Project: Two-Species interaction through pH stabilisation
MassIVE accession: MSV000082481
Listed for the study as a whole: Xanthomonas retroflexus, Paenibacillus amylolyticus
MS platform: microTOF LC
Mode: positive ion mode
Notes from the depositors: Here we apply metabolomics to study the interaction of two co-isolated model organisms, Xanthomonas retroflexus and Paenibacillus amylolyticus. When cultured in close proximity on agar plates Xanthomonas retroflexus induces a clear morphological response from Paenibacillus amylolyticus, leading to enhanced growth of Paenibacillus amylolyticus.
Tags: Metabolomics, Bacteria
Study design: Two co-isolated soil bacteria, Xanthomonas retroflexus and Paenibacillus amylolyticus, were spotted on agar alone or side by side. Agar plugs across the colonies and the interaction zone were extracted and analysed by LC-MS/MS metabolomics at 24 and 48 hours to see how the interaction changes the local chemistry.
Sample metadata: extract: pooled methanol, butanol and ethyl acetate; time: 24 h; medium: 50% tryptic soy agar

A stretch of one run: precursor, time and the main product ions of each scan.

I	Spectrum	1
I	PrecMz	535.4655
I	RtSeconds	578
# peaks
• [250.0624,13]
• [306.1275,31]
• [307.1208,7]
• [362.1894,97]
• [363.1865,26]
• [418.2501,51]
• [419.2516,15]
• [474.3095,5]
• [496.2956,100]
• [497.2987,25]

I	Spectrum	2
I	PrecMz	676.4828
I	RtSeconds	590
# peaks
• [109.0990,5]
• [237.2228,10]
• [268.2626,12]
• [280.2629,5]
• [299.2580,8]
• [311.2581,7]
• [535.4736,100]
• [536.4745,37]
• [537.4861,54]
• [538.4904,15]

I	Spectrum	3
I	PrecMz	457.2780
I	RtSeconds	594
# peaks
• [233.1550,15]
• [289.1000,21]
• [290.1036,5]
• [345.1631,65]
• [346.1640,16]
• [401.2227,100]
• [402.2258,27]
• [455.3419,5]

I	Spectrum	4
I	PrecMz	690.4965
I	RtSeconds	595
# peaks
• [251.2377,5]
• [268.2643,5]
• [279.1240,8]
• [280.1297,5]
• [294.2823,5]
• [446.1868,5]
• [547.4757,5]
• [549.4869,100]
• [550.4917,38]
• [551.4947,12]

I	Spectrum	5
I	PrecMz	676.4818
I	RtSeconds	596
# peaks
• [121.1004,4]
• [219.2122,4]
• [237.2224,8]
• [268.2656,9]
• [299.2596,7]
• [311.2588,5]
• [535.4720,100]
• [536.4744,35]
• [537.4883,51]
• [538.4919,11]

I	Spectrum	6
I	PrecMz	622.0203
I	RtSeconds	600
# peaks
• [289.9424,3]
• [331.9508,4]
• [393.9673,4]
• [455.9830,5]
• [475.9962,5]
• [477.9866,6]
• [540.0052,13]
• [541.0093,2]
• [558.0186,6]
• [622.0278,100]

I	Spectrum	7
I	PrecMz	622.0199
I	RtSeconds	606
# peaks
• [393.9712,4]
• [413.9719,3]
• [415.9746,3]
• [455.9858,3]
• [477.9875,6]
• [540.0029,18]
• [558.0188,6]
• [619.0974,4]
• [620.1002,3]
• [622.0285,100]

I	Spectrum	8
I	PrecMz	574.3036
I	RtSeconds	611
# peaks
• [116.0173,44]
• [259.1699,27]
• [347.1642,42]
• [361.1378,29]
• [403.2070,100]
• [404.2077,24]
• [445.1977,64]
• [459.2659,41]
• [487.2122,25]
• [543.2695,75]

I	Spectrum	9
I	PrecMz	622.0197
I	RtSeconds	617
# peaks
• [289.9479,19]
• [331.9563,23]
• [393.9718,29]
• [413.9752,21]
• [415.9742,17]
• [455.9860,19]
• [475.9952,29]
• [477.9875,51]
• [540.0070,100]
• [558.0158,38]

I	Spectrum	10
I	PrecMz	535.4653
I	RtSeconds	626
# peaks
• [249.0683,15]
• [305.1292,36]
• [306.1310,8]
• [361.1918,100]
• [362.1951,28]
• [417.2543,27]
• [418.2585,11]
• [473.3139,6]
• [495.2962,44]
• [496.3029,12]

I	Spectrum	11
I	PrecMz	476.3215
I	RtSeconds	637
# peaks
• [235.0536,26]
• [291.1157,38]
• [292.1208,12]
• [347.1773,100]
• [348.1817,17]
• [403.2387,11]
• [404.2400,4]

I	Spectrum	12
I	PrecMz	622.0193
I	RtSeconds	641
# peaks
• [393.9722,14]
• [415.9731,14]
• [449.2232,73]
• [455.9913,19]
• [477.9854,18]
• [505.2860,100]
• [506.2843,26]
• [540.0086,55]
• [558.0179,18]
• [561.3461,12]

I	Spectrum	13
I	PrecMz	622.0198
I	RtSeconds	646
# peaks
• [331.9542,2]
• [393.9691,6]
• [413.9713,4]
• [415.9713,3]
• [455.9846,4]
• [475.9908,3]
• [477.9877,6]
• [540.0054,15]
• [558.0176,8]
• [622.0286,100]

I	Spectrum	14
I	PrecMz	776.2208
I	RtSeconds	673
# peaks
• [223.0655,32]
• [225.0483,15]
• [281.0515,20]
• [285.0099,32]
• [299.0623,52]
• [355.0710,100]
• [356.0715,39]
• [357.0694,17]
• [359.0301,40]
• [371.1026,16]

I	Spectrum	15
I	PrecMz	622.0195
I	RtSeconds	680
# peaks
• [227.2039,6]
• [331.9553,5]
• [335.2213,35]
• [385.1988,10]
• [477.9849,9]
• [510.2840,6]
• [511.2570,7]
• [540.0051,12]
• [622.0268,100]

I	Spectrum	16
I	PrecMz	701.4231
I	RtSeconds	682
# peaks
• [645.3661,4]
• [701.4303,100]

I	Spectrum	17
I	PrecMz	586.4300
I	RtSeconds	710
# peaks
• [306.1264,8]
• [362.1898,17]
• [418.2511,42]
• [419.2541,11]
• [474.3134,100]
• [475.3161,30]
• [476.3223,6]
• [530.3750,33]
• [531.3831,10]
• [586.4335,6]

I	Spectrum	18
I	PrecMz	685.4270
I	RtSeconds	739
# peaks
• [497.2663,100]

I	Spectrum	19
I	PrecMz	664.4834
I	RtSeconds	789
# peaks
• [95.0854,4]
• [207.2104,3]
• [225.2232,4]
• [268.2657,12]
• [269.2649,3]
• [299.2609,7]
• [521.4504,3]
• [523.4744,100]
• [524.4786,33]
• [525.4805,7]

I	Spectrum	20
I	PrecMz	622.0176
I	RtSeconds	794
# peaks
• [331.9578,27]
• [351.9621,17]
• [393.9728,26]
• [415.9747,16]
• [455.9905,28]
• [475.9966,19]
• [477.9928,39]
• [540.0054,100]
• [541.0120,16]
• [558.0162,27]

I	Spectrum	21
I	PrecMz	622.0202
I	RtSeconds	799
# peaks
• [289.9473,2]
• [331.9562,2]
• [393.9710,5]
• [413.9797,3]
• [455.9867,4]
• [475.9930,4]
• [477.9866,7]
• [540.0031,14]
• [558.0192,6]
• [622.0281,100]
